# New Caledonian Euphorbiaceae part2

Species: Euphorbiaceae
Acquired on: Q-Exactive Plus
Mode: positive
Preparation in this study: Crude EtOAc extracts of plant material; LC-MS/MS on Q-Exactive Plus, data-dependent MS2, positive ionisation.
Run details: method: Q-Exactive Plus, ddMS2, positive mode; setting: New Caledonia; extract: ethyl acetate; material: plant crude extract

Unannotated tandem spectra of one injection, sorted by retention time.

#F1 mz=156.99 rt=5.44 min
{"moz": [115.964, 125.003, 106.992, 74.938, 133.975, 97.008, 92.949, 78.998],
 "rel_int": [100, 48, 44, 30, 17, 14, 10, 9]}

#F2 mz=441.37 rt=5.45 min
{"moz": [95.086, 81.070, 137.133, 109.101, 123.117, 135.117, 121.101, 107.086, 189.164, 133.101, 119.086, 203.179, 191.180, 147.117, 161.132, 163.148, 149.133, 159.117, 69.070, 201.164, 173.133, 83.086, 93.070, 175.149, 145.101, 215.179, 187.148, 105.070],
 "rel_int": [100, 71, 68, 60, 49, 49, 43, 42, 40, 36, 36, 33, 28, 28, 28, 27, 26, 22, 22, 22, 19, 18, 18, 17, 16, 16, 16, 15]}

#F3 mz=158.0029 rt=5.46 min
{"moz": [125.003, 106.992, 115.964, 97.008, 117.960, 78.998, 74.938, 128.951, 76.933, 55.935, 133.975, 102.092, 92.948, 135.945, 135.970],
 "rel_int": [100, 96, 46, 31, 26, 18, 17, 10, 9, 8, 8, 6, 5, 4, 4]}

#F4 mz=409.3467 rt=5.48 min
{"moz": [95.086, 81.070, 109.102, 121.101, 187.148, 107.086, 147.117, 149.133, 119.086, 135.117, 93.070, 145.101, 173.132, 159.117, 201.163, 161.133, 163.149, 133.101, 189.164, 105.070, 175.148, 409.347, 123.117, 185.132, 215.180, 69.070, 137.132, 171.117],
 "rel_int": [100, 76, 74, 74, 67, 66, 51, 50, 49, 45, 43, 43, 42, 41, 38, 37, 36, 36, 34, 34, 33, 33, 31, 28, 24, 22, 22, 22]}

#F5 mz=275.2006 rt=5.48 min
{"moz": [105.070, 119.086, 133.101, 275.200, 147.117, 91.055, 95.086, 63.964, 81.070, 107.086, 93.071, 63.960, 145.101, 161.132, 159.117, 173.133, 67.055, 131.086, 55.055, 69.070, 121.102, 109.101, 219.175, 79.055, 83.086, 117.070, 229.195, 135.117],
 "rel_int": [100, 96, 94, 93, 77, 66, 64, 58, 52, 51, 50, 39, 36, 35, 32, 31, 31, 29, 29, 29, 28, 23, 23, 22, 21, 13, 13, 12]}

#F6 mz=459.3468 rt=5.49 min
{"moz": [95.086, 109.101, 107.086, 135.117, 191.180, 121.101, 189.164, 119.086, 81.070, 187.148, 163.149, 203.179, 133.101, 123.117, 161.133, 173.132, 147.117, 204.183, 159.116, 149.132, 175.148, 190.167, 93.070, 105.070, 69.070, 201.164, 137.132, 215.180],
 "rel_int": [100, 83, 78, 75, 74, 70, 60, 58, 56, 54, 49, 49, 49, 49, 47, 45, 38, 34, 33, 33, 33, 31, 29, 26, 25, 23, 23, 23]}

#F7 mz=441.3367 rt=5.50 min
{"moz": [95.086, 81.070, 137.132, 109.101, 123.117, 121.101, 135.117, 119.086, 107.086, 189.164, 147.117, 161.133, 149.132, 133.102, 69.071, 159.117, 203.180, 187.148, 173.133, 191.180, 163.148, 175.148, 83.086, 105.070, 145.102, 67.055, 215.180, 215.143],
 "rel_int": [100, 63, 63, 60, 44, 43, 36, 29, 29, 26, 24, 24, 21, 21, 21, 21, 16, 15, 15, 15, 14, 14, 14, 13, 13, 12, 12, 11]}

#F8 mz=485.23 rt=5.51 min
{"moz": [188.071, 189.074, 202.086, 203.090, 283.152, 309.168, 158.060, 133.101, 190.076, 216.102, 176.071, 282.149, 217.105, 255.121, 243.121, 254.117, 159.064, 228.102, 229.105],
 "rel_int": [100, 64, 36, 28, 9, 8, 8, 7, 7, 7, 6, 6, 5, 5, 5, 4, 4, 4, 4]}

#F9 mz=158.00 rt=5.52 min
{"moz": [125.003, 106.992, 115.964, 97.008, 117.960, 74.938, 78.998, 133.975, 76.934, 128.951, 55.935, 102.092, 92.948, 135.970, 135.945],
 "rel_int": [100, 93, 50, 30, 27, 18, 17, 10, 9, 9, 7, 6, 6, 5, 4]}

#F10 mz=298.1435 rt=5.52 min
{"moz": [188.071, 280.133, 176.071, 256.133, 64.014, 202.086, 189.074, 248.107, 298.144, 158.060, 213.127],
 "rel_int": [100, 30, 23, 17, 11, 10, 6, 6, 5, 5, 5]}

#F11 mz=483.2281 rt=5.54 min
{"moz": [188.071, 202.086, 282.149, 308.165, 254.117, 189.074, 216.102, 483.228, 158.060, 176.071, 133.101, 214.086, 228.101],
 "rel_int": [100, 37, 18, 8, 8, 7, 6, 5, 5, 5, 4, 4, 4]}

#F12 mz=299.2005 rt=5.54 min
{"moz": [213.127, 211.112, 173.096, 187.112, 199.112, 281.190, 188.070, 201.127, 225.127, 185.096, 197.096, 147.080, 215.143, 83.086, 239.143, 214.131, 55.055, 99.081, 189.074, 299.199, 241.159, 109.101, 85.065, 95.086, 159.081, 227.142, 161.096, 171.080],
 "rel_int": [100, 57, 54, 48, 37, 26, 21, 20, 19, 16, 16, 13, 13, 11, 11, 11, 11, 11, 11, 10, 10, 9, 9, 9, 9, 8, 8, 8]}
